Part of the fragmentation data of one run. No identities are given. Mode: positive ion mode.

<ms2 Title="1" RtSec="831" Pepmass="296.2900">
<Mz>279.2611 261.2369 198.1501 226.2059 163.1015 156.1838</Mz>
<y>100 59 5 4 4 4</y>
</ms2>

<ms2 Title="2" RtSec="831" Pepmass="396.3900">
<Mz>186.0224 172.0066 200.0380 298.1472 160.0065 242.0850 284.1309 256.1004 174.0224 214.0536 312.1637 270.1164 157.9913 228.0695 378.3200 188.0388 197.0638 176.0015</Mz>
<y>100 87 63 56 55 45 42 41 39 31 28 27 27 25 24 19 19 16</y>
</ms2>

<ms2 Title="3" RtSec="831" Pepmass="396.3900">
<Mz>298.1256 284.1342 185.9463 242.0860 171.9981 256.0407 312.0999 360.2949 270.2206 200.1036 379.3100 354.2476 378.2637 228.0501 361.3112 326.1794 272.0358 293.1470</Mz>
<y>100 67 60 58 46 45 45 43 40 35 33 33 32 21 21 21 19 18</y>
</ms2>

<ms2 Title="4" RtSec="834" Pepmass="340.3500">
<Mz>323.3637 305.3391 322.3253 304.3347</Mz>
<y>100 45 22 15</y>
</ms2>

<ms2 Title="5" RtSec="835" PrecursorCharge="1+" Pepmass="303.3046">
<Mz>303.3011 149.1084 135.1075 163.1384 177.1682 121.0567 205.1806 191.1781 247.2397 219.2298 233.2351 123.0751 95.1194 109.1062 137.1407 261.2982 151.1642 193.2144</Mz>
<y>100 90 87 74 51 41 40 38 37 36 32 32 29 24 17 15 15 15</y>
</ms2>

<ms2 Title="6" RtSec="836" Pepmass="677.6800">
<Mz>339.4012 340.3456 338.3775 661.5104 617.3590</Mz>
<y>100 48 46 8 6</y>
</ms2>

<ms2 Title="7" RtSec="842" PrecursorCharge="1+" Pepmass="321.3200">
<Mz>303.2748 111.1462 95.1040 109.0510 149.1211 303.9903 137.1348 123.0839 135.0756 207.2443 81.0733</Mz>
<y>100 7 6 6 6 5 5 5 4 4 4</y>
</ms2>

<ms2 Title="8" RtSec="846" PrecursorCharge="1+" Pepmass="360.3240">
<Mz>360.3284 343.1442 342.2357 324.9797 301.0527 303.1506 299.9371 275.0736 318.9081 302.0490 237.2029 283.1698 157.0199 219.1505 316.1675 315.2649</Mz>
<y>100 39 10 8 6 4 4 3 3 3 2 2 2 2 2 2</y>
</ms2>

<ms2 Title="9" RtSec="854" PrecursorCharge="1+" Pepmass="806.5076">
<Mz>806.5027 588.2973 370.1170 241.1075</Mz>
<y>100 45 21 3</y>
</ms2>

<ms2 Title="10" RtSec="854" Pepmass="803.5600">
<Mz>219.1750 786.3648 220.1421 730.4807 221.1659 203.1126 785.0168 729.5627</Mz>
<y>100 88 73 16 15 7 6 6</y>
</ms2>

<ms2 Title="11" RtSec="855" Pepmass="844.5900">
<Mz>812.1198 826.3057 786.0707 793.0577 776.0032 626.2267 799.3188 759.5128 581.9354 644.4033 788.2620 406.0606 673.9878 672.5529 801.4088 782.6763 767.8981 699.5084</Mz>
<y>100 95 91 89 89 85 76 58 57 56 45 45 42 36 35 33 33 31</y>
</ms2>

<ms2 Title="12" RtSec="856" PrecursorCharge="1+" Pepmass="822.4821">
<Mz>766.5061 604.3165 548.3864 518.3889 386.1948 765.8973 804.7520 805.6364</Mz>
<y>100 85 10 9 8 5 5 5</y>
</ms2>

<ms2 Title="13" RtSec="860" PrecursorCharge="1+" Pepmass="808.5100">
<Mz>808.5150 371.1776 370.1744 589.3448 590.3476 152.0069 372.1800 241.1566 588.3427 219.1746 220.1779 242.1603 153.0110</Mz>
<y>100 14 13 10 9 7 4 3 3 3 3 2 1</y>
</ms2>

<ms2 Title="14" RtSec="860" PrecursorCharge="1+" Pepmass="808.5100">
<Mz>589.3931 590.3843 371.1986 370.2108 588.4216 372.1706 241.1654 242.1187</Mz>
<y>100 73 43 42 32 15 8 4</y>
</ms2>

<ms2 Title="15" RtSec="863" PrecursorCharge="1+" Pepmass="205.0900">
<Mz>205.0866 93.1238 149.9429 130.9917</Mz>
<y>100 10 10 9</y>
</ms2>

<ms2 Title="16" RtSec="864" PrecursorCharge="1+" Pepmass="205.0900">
<Mz>148.9931 187.1721 177.0290 94.8905 145.1034 163.1764 147.0572</Mz>
<y>100 27 12 11 11 9 6</y>
</ms2>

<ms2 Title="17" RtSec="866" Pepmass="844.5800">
<Mz>784.6622 826.6829 809.3291 408.2302 800.4188 801.2386 759.2725 644.4459 786.0172 728.5483 564.4669 348.2424 798.5972 838.6238 788.0406 723.2391 468.4547 777.4096</Mz>
<y>100 78 71 69 52 42 42 41 37 30 29 29 28 27 27 27 27 26</y>
</ms2>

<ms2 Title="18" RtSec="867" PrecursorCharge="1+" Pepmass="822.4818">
<Mz>604.3749 766.4841 794.5916 386.2373 737.2746 804.6533 805.6522 588.4381 759.3484 762.3571 665.9534 770.7400 764.4540 548.3464 779.0618 803.6223</Mz>
<y>100 60 19 17 15 13 13 9 9 8 8 6 6 4 4 4</y>
</ms2>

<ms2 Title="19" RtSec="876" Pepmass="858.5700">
<Mz>858.5654 840.1858 823.1750 841.7380 774.2460 798.6761 776.8944 746.3353 775.9859 795.0719 799.6992 781.9536 820.3670 773.3538 840.8637 721.6431 849.5259 413.1995</Mz>
<y>100 52 50 46 43 42 34 33 32 28 25 25 24 23 22 22 21 19</y>
</ms2>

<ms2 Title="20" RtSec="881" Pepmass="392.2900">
<Mz>91.0975 216.9085 174.1180 107.1473</Mz>
<y>100 7 6 6</y>
</ms2>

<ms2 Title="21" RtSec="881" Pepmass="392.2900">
<Mz>149.0270 280.1738 150.0211 113.0917 279.1601 167.1545 71.0803 262.1532 374.3126 168.0782 375.2928 261.2620 72.0687 332.0843 91.1050</Mz>
<y>100 84 42 37 34 18 17 14 12 10 10 9 7 6 5</y>
</ms2>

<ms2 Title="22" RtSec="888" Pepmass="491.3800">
<Mz>371.1636 164.9201 357.1449 190.1089 128.9527 410.1509 190.7720 431.1407 413.2867 305.1753 157.0692 149.0578</Mz>
<y>100 74 49 40 28 20 19 19 18 18 17 16</y>
</ms2>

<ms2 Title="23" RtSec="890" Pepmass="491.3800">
<Mz>473.2763 474.2256 431.1328 482.7899 433.1794 455.2382 405.8764 483.4955 447.1282 371.1169 435.1871 456.2868 432.2759 403.2039 377.4177 407.1501 270.1840 485.1796</Mz>
<y>100 59 58 53 44 34 33 24 20 20 19 19 19 18 16 15 14 14</y>
</ms2>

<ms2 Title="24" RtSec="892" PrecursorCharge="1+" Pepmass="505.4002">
<Mz>496.9494 505.3974 487.3981 488.3160 445.0859 469.1887 447.2103 417.1514 448.1326 407.3217 497.5894 461.1492 374.9431 385.2251 429.2884 283.2146 333.1988 329.2138</Mz>
<y>100 80 53 43 37 32 32 26 18 17 15 14 11 10 10 10 9 9</y>
</ms2>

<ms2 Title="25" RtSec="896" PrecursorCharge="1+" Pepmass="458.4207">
<Mz>458.4177 325.3268 174.1227 440.3439 441.3099 156.0726</Mz>
<y>100 79 32 9 9 5</y>
</ms2>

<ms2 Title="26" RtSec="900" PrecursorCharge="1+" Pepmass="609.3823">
<Mz>475.2534 419.2475 591.3973 550.9797 549.4101 592.5041 553.2742 548.6591 590.6273 521.4005 535.1224 565.2655 363.1672 600.6299 505.2662 515.4897 533.2135 552.0134</Mz>
<y>100 96 70 39 36 35 26 24 24 20 19 14 13 12 11 11 11 11</y>
</ms2>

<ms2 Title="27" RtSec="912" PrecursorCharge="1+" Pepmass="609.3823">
<Mz>592.4250 551.1843 549.2383 591.1786 355.0990 525.0347 573.2535 479.3269 548.1566 524.0431 547.2267 469.4305 521.1183 550.0762 553.3760 419.3059 564.6542 470.4498</Mz>
<y>100 89 89 83 55 51 29 24 22 18 18 15 15 14 14 13 12 12</y>
</ms2>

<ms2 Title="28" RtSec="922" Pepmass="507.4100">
<Mz>488.9487 243.0179 424.9932 282.9749 253.0385 173.9510 238.9854 240.9335 447.1577 237.1682 225.0079 374.2751 164.9200 331.8335 275.9741 430.9106 133.9527 191.0068</Mz>
<y>100 42 31 31 24 23 23 21 19 14 14 13 13 12 12 12 11 11</y>
</ms2>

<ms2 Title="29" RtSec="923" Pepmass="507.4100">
<Mz>489.3698 447.1829 448.2906 395.0565 449.1882 490.1260 422.1393 423.0453 462.5428 433.1670 466.0807 445.3492 225.0294 253.1433 381.3539 450.1831 419.2708 277.1470</Mz>
<y>100 82 57 46 26 23 20 18 15 14 14 13 12 12 11 11 11 10</y>
</ms2>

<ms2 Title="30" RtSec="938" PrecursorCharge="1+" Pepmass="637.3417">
<Mz>431.1892 637.3467 375.0926 581.2358 367.2034 353.2032 337.1892 385.2328</Mz>
<y>100 99 41 13 11 7 5 4</y>
</ms2>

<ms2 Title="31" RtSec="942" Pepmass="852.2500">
<Mz>817.2707 816.4333 355.1265 357.1039 356.0981 447.1118 505.1414 579.1379 373.1410 445.0884 429.0728 431.0416 371.1579 504.2106 281.0691 372.1723 430.1743 446.1596</Mz>
<y>100 24 24 19 10 9 8 7 7 7 7 6 6 6 5 5 5 5</y>
</ms2>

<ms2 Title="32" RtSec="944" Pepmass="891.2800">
<Mz>831.2886 806.4962 855.5137 873.5220 833.4542 828.4322 746.2597 796.9620 847.2480 444.9341 832.7077 853.4155 872.6591 790.4597 803.1663 543.3438 660.6365 609.4910</Mz>
<y>100 79 69 67 39 35 32 32 28 24 24 23 21 20 19 19 19 17</y>
</ms2>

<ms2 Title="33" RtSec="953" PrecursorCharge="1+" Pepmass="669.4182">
<Mz>153.9419 400.8724 646.7835 287.7869 375.7365 100.0496</Mz>
<y>100 99 96 87 85 76</y>
</ms2>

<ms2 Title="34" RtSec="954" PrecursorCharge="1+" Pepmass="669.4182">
<Mz>609.2144 651.3344 611.1671 613.3266 539.2835 652.3951 581.2000 584.1887 585.0202 353.1891 357.0683 633.2204 625.0799 610.3013 639.6127 631.2179 397.3650 383.3199</Mz>
<y>100 61 53 43 40 38 35 35 29 24 23 19 19 18 16 16 16 16</y>
</ms2>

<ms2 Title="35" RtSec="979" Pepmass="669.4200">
<Mz>611.3812 609.3120 612.2600 651.8071</Mz>
<y>100 5 5 4</y>
</ms2>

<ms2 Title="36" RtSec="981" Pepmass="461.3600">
<Mz>289.0581 303.0918 141.0848 155.0983 99.0726 85.1080 307.2688 321.1860 83.0856 149.0237 113.0952</Mz>
<y>100 75 74 58 47 38 33 25 10 9 8</y>
</ms2>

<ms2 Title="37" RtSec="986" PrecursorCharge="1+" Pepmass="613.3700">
<Mz>501.2466 500.2433 557.3088 445.1837 444.1806 556.3065 499.2404</Mz>
<y>100 46 26 10 8 5 5</y>
</ms2>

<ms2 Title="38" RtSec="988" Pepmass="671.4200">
<Mz>612.3146 653.3903 611.1434 613.3092 559.3267 654.3927 583.2698 541.2717 627.4847 652.4599 645.4799 253.1915 573.4338 499.3342 586.1754 615.4323 635.1541 556.2907</Mz>
<y>100 55 54 49 18 13 13 13 13 12 12 11 9 9 9 9 8 8</y>
</ms2>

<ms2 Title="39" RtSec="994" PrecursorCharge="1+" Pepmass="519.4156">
<Mz>501.3138 459.1087 461.1656 502.1663 475.1653 387.0897 311.1940 434.0097 389.3010 431.3372 435.0723 403.0880 371.3148 396.6641 333.1555 462.1519 460.0004 483.1085</Mz>
<y>100 62 48 45 23 20 19 15 13 12 11 11 10 10 10 9 9 9</y>
</ms2>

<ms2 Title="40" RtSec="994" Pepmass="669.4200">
<Mz>611.3651 353.2126 117.0330 559.9310 123.0439 247.2637 303.0768 227.1581 200.0998 318.3713 366.6799 235.0734 142.1043 470.0562</Mz>
<y>100 87 84 83 83 82 82 80 76 74 74 74 71 69</y>
</ms2>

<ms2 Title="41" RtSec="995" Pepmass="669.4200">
<Mz>651.3450 611.3210 609.2165 613.3567 584.1213 606.2292 633.3587 539.3054 652.4683 525.2659 585.0427 587.1890 610.1177 612.2161 513.3263 325.1067 409.1267 548.4769</Mz>
<y>100 90 53 49 47 31 28 23 22 21 18 17 17 17 16 15 14 14</y>
</ms2>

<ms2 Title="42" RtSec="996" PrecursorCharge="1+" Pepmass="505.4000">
<Mz>505.3975 487.4237 497.0710 488.3411 445.2565 447.3387 469.2099 341.8981 463.1438 446.2460 477.2880 420.6926 431.2148 329.3466 464.3312 375.1780 475.7748 462.1133</Mz>
<y>100 77 38 36 35 19 15 14 12 12 11 11 10 10 9 9 9 8</y>
</ms2>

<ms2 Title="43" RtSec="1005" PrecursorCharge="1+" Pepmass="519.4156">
<Mz>501.3240 502.3149 461.1881 459.0703 435.1038 431.0404 460.2819 443.2181 477.2997 311.3547 475.2188 425.2872 349.2531 389.1485 510.9009 473.2982 458.0068 455.9268</Mz>
<y>100 65 61 57 25 23 21 20 20 20 18 16 14 13 13 12 12 12</y>
</ms2>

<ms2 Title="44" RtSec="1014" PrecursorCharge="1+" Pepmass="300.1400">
<Mz>283.1151 282.2190 281.1305 240.0734 241.9655 241.0877 218.9553 239.1974 272.2924 156.0908 243.0198 137.1388 120.9446 223.0526 252.2512 179.0215 225.0756 237.1996</Mz>
<y>100 33 15 15 12 10 10 10 9 7 6 6 5 5 5 5 4 4</y>
</ms2>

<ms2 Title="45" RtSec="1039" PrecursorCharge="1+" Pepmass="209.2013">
<Mz>191.0597 149.0128 167.1510 182.2022 139.1287 166.2101 135.1422 151.1042 153.0940 163.1823 181.0320</Mz>
<y>100 84 55 31 24 8 7 6 5 5 4</y>
</ms2>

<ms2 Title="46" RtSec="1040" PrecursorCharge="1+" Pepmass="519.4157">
<Mz>501.3723 461.2086 459.2626 502.5297 333.2759 401.1587 475.4246 297.1700 445.3205 460.3249 399.2333 483.2377 457.4066 425.4308 477.0969 484.2958 487.5106 389.3662</Mz>
<y>100 43 28 26 14 12 10 10 10 9 9 9 8 7 6 6 6 6</y>
</ms2>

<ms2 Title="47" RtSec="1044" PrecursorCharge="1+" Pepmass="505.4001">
<Mz>129.8740 382.8504 459.1099 250.0748 441.4578 134.0433 267.1834 251.2240 288.0607</Mz>
<y>100 85 83 82 75 71 71 70 67</y>
</ms2>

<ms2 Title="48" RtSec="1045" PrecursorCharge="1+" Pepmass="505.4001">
<Mz>404.6692 497.0732 487.4837 488.2737 445.4656 363.6985 470.2295 447.2770 300.3369 375.3538</Mz>
<y>100 31 19 15 11 10 5 4 4 4</y>
</ms2>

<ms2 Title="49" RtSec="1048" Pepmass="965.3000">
<Mz>740.4766 880.4655 741.6388 825.5196 947.7891 879.7132 946.9245 948.7312 905.5314 906.4426 695.1194 914.4290 883.6998 904.2854 804.6686 742.4468 923.1378 878.9059</Mz>
<y>100 60 55 50 27 24 21 18 18 15 15 13 11 11 11 10 9 9</y>
</ms2>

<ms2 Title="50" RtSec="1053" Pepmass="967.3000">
<Mz>882.5555 908.4717 907.2652 949.6371 741.5250 881.6102 948.7473 740.5240 851.5419 922.5778 791.4214 906.1460 884.4235 909.5056 931.5901 910.5047 719.9965 804.5840</Mz>
<y>100 71 68 60 56 55 48 47 41 39 33 32 26 25 24 23 23 21</y>
</ms2>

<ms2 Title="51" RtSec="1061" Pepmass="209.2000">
<Mz>191.0721 149.0596 167.0446 182.2093 139.1197 163.1595 151.1907 166.0833</Mz>
<y>100 70 38 37 20 6 6 4</y>
</ms2>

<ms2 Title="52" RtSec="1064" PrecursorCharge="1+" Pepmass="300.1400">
<Mz>283.1294 282.1690 240.2481 222.1893 212.2483 214.9648 280.7031 149.1764 168.0981</Mz>
<y>100 44 15 8 8 5 5 5 4</y>
</ms2>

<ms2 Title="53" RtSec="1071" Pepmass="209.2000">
<Mz>191.1056 148.9705 167.0030 182.2119 139.1312 163.1637 153.0651 151.1063 135.1636</Mz>
<y>100 71 40 39 20 9 8 7 5</y>
</ms2>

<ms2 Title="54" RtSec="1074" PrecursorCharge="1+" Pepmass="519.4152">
<Mz>501.3700 502.2316 461.4095 459.1885 434.2008 431.2671 445.3448 327.1994 477.2855 474.9801 435.0361 460.2046 484.1959 333.3942 388.1995 357.0767 371.2446 193.1792</Mz>
<y>100 56 53 41 27 26 22 21 21 19 17 16 16 16 14 13 13 13</y>
</ms2>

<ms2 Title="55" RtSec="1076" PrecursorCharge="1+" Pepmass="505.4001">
<Mz>505.3957 487.3980 496.8812 445.3295 488.3267 448.2548 449.5129 429.3521 385.3388 431.2946 497.6081 363.4285 428.3635 388.4479 329.3220 456.3622 463.2574 469.3893</Mz>
<y>100 75 59 30 22 17 12 11 11 11 11 10 10 9 9 9 9 7</y>
</ms2>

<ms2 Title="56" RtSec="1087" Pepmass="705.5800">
<Mz>184.0736 185.0771 186.0779</Mz>
<y>100 26 12</y>
</ms2>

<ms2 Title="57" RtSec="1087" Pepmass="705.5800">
<Mz>184.0643 185.0306 687.6020 186.0791</Mz>
<y>100 29 13 11</y>
</ms2>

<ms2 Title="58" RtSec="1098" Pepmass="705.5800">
<Mz>184.0492 184.9848 687.5527 186.0169 645.4080</Mz>
<y>100 34 22 15 4</y>
</ms2>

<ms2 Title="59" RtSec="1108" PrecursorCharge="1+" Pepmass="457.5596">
<Mz>121.0060</Mz>
<y>100</y>
</ms2>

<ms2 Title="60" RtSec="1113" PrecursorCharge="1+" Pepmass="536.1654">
<Mz>281.0518 299.0622 149.0452 415.0376 147.0660 344.9771 326.9665 341.0186 221.0848 223.0642 359.0294 167.0557</Mz>
<y>100 56 46 39 18 17 16 15 14 10 9 5</y>
</ms2>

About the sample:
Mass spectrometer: LTQ Velos ETD
Study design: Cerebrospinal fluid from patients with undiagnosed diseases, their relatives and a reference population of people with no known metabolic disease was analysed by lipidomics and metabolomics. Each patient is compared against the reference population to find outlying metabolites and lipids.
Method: LC-MS/MS lipidomics, positive mode
Run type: pooled QC
Title: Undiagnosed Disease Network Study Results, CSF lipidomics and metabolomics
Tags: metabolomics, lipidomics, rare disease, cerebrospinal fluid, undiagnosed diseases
